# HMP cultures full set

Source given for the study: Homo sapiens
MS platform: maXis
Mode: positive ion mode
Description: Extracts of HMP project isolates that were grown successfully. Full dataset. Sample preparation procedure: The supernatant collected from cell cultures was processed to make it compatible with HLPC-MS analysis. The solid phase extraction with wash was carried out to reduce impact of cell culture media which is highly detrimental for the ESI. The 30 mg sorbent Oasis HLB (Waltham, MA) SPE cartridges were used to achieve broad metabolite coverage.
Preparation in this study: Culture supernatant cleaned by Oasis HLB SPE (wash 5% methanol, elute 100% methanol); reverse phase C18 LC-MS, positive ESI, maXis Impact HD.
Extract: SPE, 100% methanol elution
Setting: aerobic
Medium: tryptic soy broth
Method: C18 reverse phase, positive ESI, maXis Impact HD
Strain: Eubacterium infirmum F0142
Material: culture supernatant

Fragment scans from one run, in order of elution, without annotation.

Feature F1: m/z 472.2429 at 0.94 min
strong (>30%): 181.0954 209.0908 229.1179 454.2318
medium (5-30%): 83.0520 84.0363 102.0487 180.1098 183.1105 199.1054 208.1056 247.1278 338.1360 344.1840 355.1643 409.2086 455.2299 472.2420

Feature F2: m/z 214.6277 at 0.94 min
strong (>30%): 84.0373 130.0447 157.1309
medium (5-30%): 86.0880 115.0817 128.0951 185.1260 213.0842
weak (<5%): 126.0475 131.0496 147.0724

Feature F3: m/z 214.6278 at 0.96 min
strong (>30%): 84.0367 86.0882 130.0459 157.1306
medium (5-30%): 115.0828 128.0863 129.0956 131.0486 132.0765 168.0962 183.1480 185.1240 213.0864 213.1216
weak (<5%): 101.0649 114.0636 138.1203 183.1089

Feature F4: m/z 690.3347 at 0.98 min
strong (>30%): 86.0891 330.1676 558.2808 690.3339
medium (5-30%): 187.1062 187.1407 197.1271 203.1008 217.0800 227.0661 231.0981 244.0939 245.0746 312.1564 401.2398 429.2388 475.1689 588.2503

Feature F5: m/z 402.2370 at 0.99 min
strong (>30%): 86.0897 133.0564 171.1104 232.1284 270.1812 289.1510 402.2383
medium (5-30%): 87.0486 129.0975 143.1156 157.0940 172.1134 215.1023 225.1614 233.1336 242.1853 271.1811 385.2126

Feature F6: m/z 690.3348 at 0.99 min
strong (>30%): 187.1054 429.2365 558.2853 690.3365
medium (5-30%): 86.0888 187.1443 197.1256 215.1398 217.0810 227.0657 231.0964 244.0925 312.1572 330.1678 401.2370 475.1653 559.2877 588.2539

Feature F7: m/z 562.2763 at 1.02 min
strong (>30%): 331.1608 344.1466 562.2744
medium (5-30%): 86.0893 102.0496 136.0713 215.0982 217.0806 219.1333 245.0768 313.1465 316.1525 343.1632 358.1635 411.2252 429.2346 456.2473 457.2325

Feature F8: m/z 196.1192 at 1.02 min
strong (>30%): 120.0755
medium (5-30%): 84.0736 121.0619 121.0801 147.1063
weak (<5%): 86.0904 140.0300 154.0768 169.1295 180.1019 196.1216

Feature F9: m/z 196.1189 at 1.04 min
strong (>30%): 120.0760 147.1073
medium (5-30%): 83.0303 84.0748 85.0724 91.0468 93.0591 95.0525 98.0580 100.0524 103.0471 112.1150 116.0660 121.0821 129.0973 131.0878 136.0835 155.0778

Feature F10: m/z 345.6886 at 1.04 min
strong (>30%): 84.0729 88.0331 110.0659 129.0979 134.0419 249.0775
medium (5-30%): 85.0208 86.0891 97.0252 116.0311 173.1251 183.1477 189.0432 199.1086 214.1937 227.1137 343.2344 344.1792

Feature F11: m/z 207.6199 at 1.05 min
strong (>30%): 84.0377 86.0891 130.0454 143.1161
medium (5-30%): 84.0753 102.0480 115.0822 116.0819 121.0890 127.0794 129.0989 130.0205 147.0745 166.1263 171.1101 181.0952 189.0717 198.1228

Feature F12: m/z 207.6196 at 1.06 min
strong (>30%): 84.0368 86.0889 130.0451
medium (5-30%): 101.0647 102.0517 115.0812 121.0871 143.1128 144.1152 147.0701 166.1208 171.1075 183.1438 189.0733
weak (<5%): 127.0745 128.9850 166.0366 181.0896

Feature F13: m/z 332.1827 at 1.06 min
strong (>30%): 118.0798 187.1062 215.1025 233.1139
medium (5-30%): 86.0878 99.0878 116.0664 127.0858 128.0678 129.1000 141.0638 141.0980 142.0881 152.0659 169.0954 189.0799 213.0970 229.1402

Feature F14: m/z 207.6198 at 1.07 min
strong (>30%): 84.0369 86.0891 130.0449
medium (5-30%): 85.0416 115.0811 121.0854 143.1161 147.0725 162.1025 171.1112 189.0791
weak (<5%): 102.0499

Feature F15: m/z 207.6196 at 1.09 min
strong (>30%): 84.0366 86.0889 115.0794 130.0460 143.1137
medium (5-30%): 85.0219 85.0343 87.0916 119.0589 144.1289 162.1015 171.1097 181.0988 183.1472 189.0750 190.0758 198.1217 202.0546

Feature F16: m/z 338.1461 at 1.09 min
strong (>30%): 84.0369 102.0487 130.0452 148.0578 199.0702 217.0793 245.0763
medium (5-30%): 116.0667 157.0945 167.0782 181.0584 185.0898 227.0635 235.0901 298.1397 311.1303 326.1377 332.1430

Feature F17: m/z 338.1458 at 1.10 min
strong (>30%): 84.0369 102.0482 130.0447 148.0561 199.0699 217.0797 245.0754
medium (5-30%): 116.0658 155.0760 157.0945 167.0787 181.0585 185.0907 227.0654 235.0869 298.1353 314.1293 326.1372

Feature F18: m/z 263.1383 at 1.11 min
strong (>30%): 86.0897 157.1289 244.1620 245.0888 263.1395
medium (5-30%): 81.0580 91.0477 98.0484 101.1012 128.1015 130.0814 147.1080 158.0613 185.1236 197.1194 203.0770 228.0602 241.1424

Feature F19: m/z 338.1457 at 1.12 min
strong (>30%): 84.0370 102.0484 130.0447 148.0565 245.0756
medium (5-30%): 116.0644 157.0929 167.0771 181.0583 185.0889 199.0696 217.0800 227.0651 235.0902 298.1378 311.1289 326.1367 332.1460

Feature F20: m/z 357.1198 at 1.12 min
strong (>30%): 84.0372 102.0481 348.1157
medium (5-30%): 86.0902 116.0664 129.0982 130.0471 133.0559 249.0808 284.0822 293.0526 293.0977 300.1542 325.1191 339.1075 340.1181 349.1127 357.1207

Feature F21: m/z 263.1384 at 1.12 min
strong (>30%): 84.0773 86.0888 157.1282 244.1649 245.0928 245.1695 263.1368
medium (5-30%): 91.0480 110.0633 129.0953 130.0441 147.0717 157.1063 167.1158 171.1061 225.1815 227.1438 246.0948

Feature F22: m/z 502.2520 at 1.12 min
strong (>30%): 344.1814
medium (5-30%): 86.0883 120.0615 129.0942 183.1146 187.0784 203.1039 227.0956 228.1143 229.1190 243.1304 244.0925 331.1694 345.1869 346.2055 357.1241 431.2157 484.2306

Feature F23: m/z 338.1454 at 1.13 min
strong (>30%): 84.0368 102.0490 130.0445 148.0564 245.0761
medium (5-30%): 116.0657 157.0946 167.0784 181.0579 185.0868 199.0681 207.1064 217.0783 227.0635 235.0916 298.1384 311.1266 326.1331

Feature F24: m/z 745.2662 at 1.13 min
strong (>30%): 171.0736 199.0710 328.1133 397.1353 426.0893 513.1240 608.1955 609.2011 626.2110 647.2901 745.2733
medium (5-30%): 138.0484 153.0631 167.0775 181.0596 415.1455 495.1148 528.2346

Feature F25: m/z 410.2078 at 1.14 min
strong (>30%): 86.0898 130.0440 244.0946 244.1282
medium (5-30%): 84.0379 84.0742 88.0321 102.0464 106.0448 110.0645 129.0972 133.0541 134.0658 143.1176 147.0733 227.1005 235.1015 275.8373

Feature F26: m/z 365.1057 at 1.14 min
strong (>30%): 84.0368 102.0493
medium (5-30%): 130.0447 136.0700 156.0726 160.0470 182.1967 187.1054 199.0108 199.1445 217.1316 231.1702 235.1350 265.1602 298.0687 304.0965 338.0482 356.0916

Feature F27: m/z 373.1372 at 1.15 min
strong (>30%): 116.0651 233.1264 261.1220
medium (5-30%): 86.0873 119.0419 120.0596 136.0702 199.1768 279.1321
weak (<5%): 84.0746 147.0727 199.0696 328.1115

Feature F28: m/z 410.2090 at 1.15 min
strong (>30%): 86.0881 120.0760 244.1253
medium (5-30%): 84.0363 84.0745 106.0418 129.0978 130.0421 132.0763 133.0540 136.0344 136.0710 147.0714 156.0748 216.0980 240.1314 244.0950 408.6860

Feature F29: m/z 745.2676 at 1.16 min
strong (>30%): 171.0725 199.0679 328.1125 397.1362 426.0930 510.2190 513.1267 528.2315 608.1979 626.2092 647.2900 745.2620
medium (5-30%): 310.1028 415.1488 449.2252 495.1143 609.2009 648.2891

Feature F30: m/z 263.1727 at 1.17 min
strong (>30%): 86.0889 157.1300 175.0832 244.1620 245.0912
medium (5-30%): 84.0742 91.0482 104.0469 118.0591 120.0754 126.0487 129.0963 130.0820 147.0864 147.1064 157.1526 188.0648 232.1176

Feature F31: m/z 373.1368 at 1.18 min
strong (>30%): 116.0646 120.0604 136.0701 147.0730 233.1258 261.1219
medium (5-30%): 84.0364 86.0900 101.0614 102.0491 110.0614 130.0449 197.1281 199.0735 225.1245 279.1298 328.1096 371.1997

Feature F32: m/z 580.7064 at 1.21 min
strong (>30%): 84.0378 86.0891 88.0311 102.0480 130.0464 147.0733 156.0981 201.1203 228.0948 245.0761 256.0916 262.1023
medium (5-30%): 141.0973 153.0583 171.0728 286.1442 484.2116 505.2010

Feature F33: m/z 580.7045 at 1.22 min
strong (>30%): 130.0446 147.0723 201.1199 228.1000 262.1033
medium (5-30%): 84.0377 102.0484 136.0344 148.0712 156.0994 202.1251 217.0797 229.1181 245.0777 245.1362 256.0889 306.1423 449.6816

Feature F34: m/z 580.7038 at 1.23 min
strong (>30%): 86.0881 102.0478 130.0452 147.0724 185.0559 201.1205 228.0957 262.1029
medium (5-30%): 84.0351 88.0328 141.0906 153.0618 181.0899 199.0674 229.1149 238.0797 245.0750 245.1297

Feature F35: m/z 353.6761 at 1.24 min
strong (>30%): 86.0884 120.0747 127.0817 130.0789 166.0825 175.0854 260.1952
medium (5-30%): 84.0706 102.0469 104.0460 128.0865 129.0975 147.1059 187.0636 201.1208 235.1062 245.0760 281.0979

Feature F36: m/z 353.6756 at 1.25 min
strong (>30%): 84.0731 86.0897 120.0744 127.0807 147.1081 175.0851 235.1065 245.0751 260.1977
medium (5-30%): 84.0369 104.0456 129.0973 130.0807 159.0699 166.0812 199.0693 217.0839 281.1131

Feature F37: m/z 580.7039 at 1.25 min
strong (>30%): 84.0360 86.0900 102.0487 130.0439 147.0724 201.1192 227.0634 228.0996 245.0737 246.0715 262.1020
medium (5-30%): 88.0316 101.0620 171.0714 181.0588 203.0473 244.0888 325.1108

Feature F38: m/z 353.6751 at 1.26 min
strong (>30%): 86.0889 120.0742 127.0823 147.1076 175.0853 203.0822 235.1064 260.1954
medium (5-30%): 84.0383 84.0738 104.0473 110.0627 130.0786 166.0763 187.0658 236.1106 245.0783 318.6591

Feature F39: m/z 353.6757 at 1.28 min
strong (>30%): 84.0369 84.0718 86.0887 110.0616 120.0748 127.0794 130.0789 175.0856 203.0829
medium (5-30%): 104.0478 129.0955 156.0988 211.1470 235.1082 243.1892 261.0865 261.7937 325.1787

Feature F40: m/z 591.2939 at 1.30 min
strong (>30%): 110.0660 332.1440 591.2938
medium (5-30%): 84.0723 86.0891 129.0974 157.0916 173.1214 178.1283 185.0898 201.1218 223.1519 239.1510 244.0887 244.1237 251.1505 361.1890 582.2889

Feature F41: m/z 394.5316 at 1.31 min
strong (>30%): 84.0368 84.0735 102.0479 110.0654 129.0958 130.0435 148.0566 223.1525 376.1921
medium (5-30%): 86.0886 111.0654 178.1310 251.1485 274.8174 361.1936 367.2128 376.6950 379.2107

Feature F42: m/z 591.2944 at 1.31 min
strong (>30%): 591.2949
medium (5-30%): 84.0712 110.0643 129.0973 178.1317 223.1534 224.1505 229.1171 235.0888 239.1484 251.1483 328.1882 332.1444 333.1448 425.7223 589.2869
weak (<5%): 102.0469 157.0941

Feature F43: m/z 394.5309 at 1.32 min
strong (>30%): 84.0362 102.0477 110.0646 130.0436 148.0555 178.1304 223.1541 376.1903
medium (5-30%): 83.0502 84.0733 86.0884 129.0964 138.1217 187.1058 222.1199 251.1477 376.6981 379.2007

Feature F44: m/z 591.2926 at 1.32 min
strong (>30%): 332.1440 591.2933
medium (5-30%): 84.0722 86.0893 110.0651 129.0957 178.1293 223.1524 229.1168 235.0867 239.1480 251.1493 333.1476 361.2000 460.2497 474.2457 474.7482 582.2896

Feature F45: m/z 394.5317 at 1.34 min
strong (>30%): 84.0365 102.0475 110.0653 130.0456 148.0561 178.1317 223.1536 376.1891
medium (5-30%): 84.0727 86.0884 116.0638 129.0971 157.0921 235.0907 251.1484 361.1967 367.1907 376.6949

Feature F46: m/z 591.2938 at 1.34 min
strong (>30%): 332.1442 591.2931
medium (5-30%): 86.0883 110.0647 129.0963 178.1286 223.1527 251.1481 333.1462 361.1939 474.2509
weak (<5%): 102.0483 138.0588 224.1584 240.1308 425.7263 582.2869 589.2778

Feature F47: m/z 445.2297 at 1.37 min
strong (>30%): 245.1107
medium (5-30%): 84.0372 86.0897 102.0471 130.0459 147.0714 173.1251 244.1270 246.1111 263.1036
weak (<5%): 157.1293 201.1271

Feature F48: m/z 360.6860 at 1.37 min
strong (>30%): 110.0653 116.0639 129.0978 289.1590 360.6848
medium (5-30%): 84.0363 84.0728 86.0879 104.0490 156.0744 166.0592 167.0695 176.1149 190.0799 197.1295 223.1544 248.1501 303.1606

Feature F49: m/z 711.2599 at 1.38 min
strong (>30%): 344.1809 413.2017 595.2700 613.2826 711.2590
medium (5-30%): 139.0814 167.0774 199.1048 227.1000 296.1211 321.1556 478.1950 511.1823 576.1686 594.1812 596.2745 614.2829 693.2430

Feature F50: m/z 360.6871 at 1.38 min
strong (>30%): 110.0661 116.0648 289.1567 360.6864
medium (5-30%): 84.0732 86.0885 117.0671 129.0957 130.0987 138.0668 151.0829 223.1540 226.1126 235.1196 251.1504 303.1584 310.1374 321.1196

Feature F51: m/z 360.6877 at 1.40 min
strong (>30%): 110.0650 116.0647 129.0969 289.1585 360.6863
medium (5-30%): 84.0378 84.0737 86.0903 93.0366 130.0966 132.1016 156.0712 176.1227 181.0544 226.1163 235.1157 303.1587 355.1570

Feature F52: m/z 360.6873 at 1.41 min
strong (>30%): 110.0655 116.0638 129.0976 289.1570 360.6863
medium (5-30%): 84.0387 84.0727 86.0880 93.0370 117.0683 156.0729 166.0569 176.1155 223.1583 227.0637 290.1591 303.1562 312.1606

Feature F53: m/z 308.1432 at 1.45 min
strong (>30%): 84.0361 84.0727 104.0470 129.0977 150.0555 222.1214 240.1335 275.1365 284.1410
medium (5-30%): 133.0282 181.0940 195.1070 205.0942 209.0845 211.1142 227.0999 241.1364 285.1430

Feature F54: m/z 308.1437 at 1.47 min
strong (>30%): 84.0374 84.0728 104.0470 129.0968 150.0567 240.1325 275.1358 284.1420
medium (5-30%): 130.0465 133.0256 171.0887 188.0686 195.1109 199.1055 205.0950 209.0901 211.1187 222.1183

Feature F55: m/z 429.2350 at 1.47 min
strong (>30%): 245.1111
medium (5-30%): 86.0888 157.1292 211.1441 246.1125 314.1703
weak (<5%): 185.1239 217.1155 227.0996 429.2379

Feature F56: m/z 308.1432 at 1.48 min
strong (>30%): 84.0375 84.0732 104.0467 129.0972 150.0519 275.1370 284.1393
medium (5-30%): 86.0888 102.0504 181.0924 194.1252 199.1061 205.0935 209.0871 211.1183 222.1216 240.1325 276.1456

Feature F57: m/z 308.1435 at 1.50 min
strong (>30%): 84.0356 84.0722 104.0461 129.0977 150.0536 222.1234 240.1341 275.1368 284.1417
medium (5-30%): 86.0898 102.0478 139.0817 205.0918 209.0922 211.1129 247.1100 285.1470 306.1478

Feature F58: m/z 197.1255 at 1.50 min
strong (>30%): 197.1259
medium (5-30%): 141.1325 154.0692 169.1288
weak (<5%): 98.0503 100.0682 102.0804 113.9355 124.1066 125.1143 152.1012 154.0421 157.0673 163.1450 169.0960 170.1257 173.0475 180.0945

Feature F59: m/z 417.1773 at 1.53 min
strong (>30%): 86.0897 125.0651 159.0887 197.1258 256.1459 284.1384 316.1861 320.1243 415.2562 417.1797
medium (5-30%): 169.1317 211.1418 219.1315 229.1565 303.0925 310.2098 317.1915 321.1277

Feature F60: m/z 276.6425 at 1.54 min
strong (>30%): 86.0879 110.0654 209.1122 212.1181 218.1180
medium (5-30%): 84.0368 93.0354 97.0205 101.0730 102.0492 111.0600 116.0643 120.0741 131.0619 167.0772 212.0989 231.0989 259.1066

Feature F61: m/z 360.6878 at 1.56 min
strong (>30%): 84.0730 110.0645 116.0649 129.0969 289.1581 360.6877
medium (5-30%): 83.0532 84.0372 86.0904 93.0369 117.0677 166.0589 176.1142 181.0581 226.1158 251.1513 303.1542 355.1608

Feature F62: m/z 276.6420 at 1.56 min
strong (>30%): 110.0644 120.0748 209.1110 218.1212
medium (5-30%): 84.0365 86.0879 102.0409 112.1090 116.0639 122.0651 128.0641 167.0791 188.8238 197.1248 212.1208 227.1152 231.1083 249.0913

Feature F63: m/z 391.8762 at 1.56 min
strong (>30%): 197.1264
medium (5-30%): 84.0373 84.0729 86.0894 102.0505 110.0639 120.0753 129.0972 130.0423 147.0692 195.1095 199.1076 215.1350 217.1224 219.1289 223.1534 244.1279 245.1327

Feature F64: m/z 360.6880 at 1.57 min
strong (>30%): 110.0647 116.0646 289.1584 360.6879
medium (5-30%): 84.0374 84.0738 86.0890 129.0975 156.0738 176.1151 251.1490 303.1565 355.1592
weak (<5%): 117.0695 239.1440 312.1605

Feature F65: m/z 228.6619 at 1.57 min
strong (>30%): 84.0727 86.0868 116.0636 129.0990
medium (5-30%): 101.0997 139.1200 147.1065 157.1296 161.0404 172.1071 181.9459 183.1505 197.1224 197.1576 200.1684 209.0870 211.1350 213.0936

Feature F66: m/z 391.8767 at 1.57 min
strong (>30%): 84.0735 197.1254
medium (5-30%): 84.0368 86.0889 102.0480 110.0686 120.0579 129.0965 130.0461 198.1245 217.1166 226.1155 244.1272 245.1254
weak (<5%): 101.1010 147.0692 199.1075 243.1076

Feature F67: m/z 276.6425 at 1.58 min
strong (>30%): 110.0639 212.1161
medium (5-30%): 86.0907 102.0523 111.0659 116.0653 128.0445 139.0834 185.0853 197.1197 200.1140 227.1083 231.0320 232.1160 234.1195 259.0962 266.1215 268.1331

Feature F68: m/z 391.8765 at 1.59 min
strong (>30%): 84.0731 86.0878 129.0963 197.1252 217.1165 244.1223
medium (5-30%): 84.0363 102.0474 110.0659 130.0433 132.0737 147.0732 148.0543 199.1040 215.1313 218.1201 380.1945 386.2055

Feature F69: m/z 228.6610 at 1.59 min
strong (>30%): 84.0724 86.0906 116.0648 129.0968 157.1292 181.0947 197.1687
medium (5-30%): 85.9450 138.0887 138.1230 139.1309 149.0064 166.0699 167.1148 183.1163 183.1451 200.1551 200.1801

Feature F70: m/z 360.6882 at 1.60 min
strong (>30%): 110.0655 116.0646 289.1579 360.6879
medium (5-30%): 84.0738 86.0889 117.0675 129.0969 176.1147 303.1553 355.1589
weak (<5%): 84.0374 226.1169 235.1161 239.1463 251.1472 312.1613

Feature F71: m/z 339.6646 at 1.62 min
strong (>30%): 84.0403 165.0700 190.0569 207.0888 235.0807 322.1116
medium (5-30%): 86.0888 118.0815 147.0714 179.0913 191.0638 193.0699 217.0614 227.1023 244.1261 304.1034 315.0638 322.0619

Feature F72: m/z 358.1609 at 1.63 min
strong (>30%): 110.0651 116.0654 129.0970 134.0402 197.1262
medium (5-30%): 84.0359 84.0731 86.0897 88.0326 116.0281 176.1178 198.1268 226.1201 229.1583 235.1160 247.1275 289.1586 303.1545

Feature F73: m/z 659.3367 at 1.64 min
strong (>30%): 659.3398
medium (5-30%): 84.0377 86.0892 87.0481 129.0975 130.0465 132.0712 171.1117 209.0468 241.0776 258.1097 259.0895 276.1205 355.1266 373.1351 390.1680 512.2856 642.3195

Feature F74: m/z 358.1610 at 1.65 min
strong (>30%): 86.0895 110.0648 116.0645 129.0959 134.0396 197.1272
medium (5-30%): 84.0368 84.0731 116.0315 117.0680 156.0714 189.1191 198.1290 225.1237 239.1431 247.1313 289.1581 303.1551
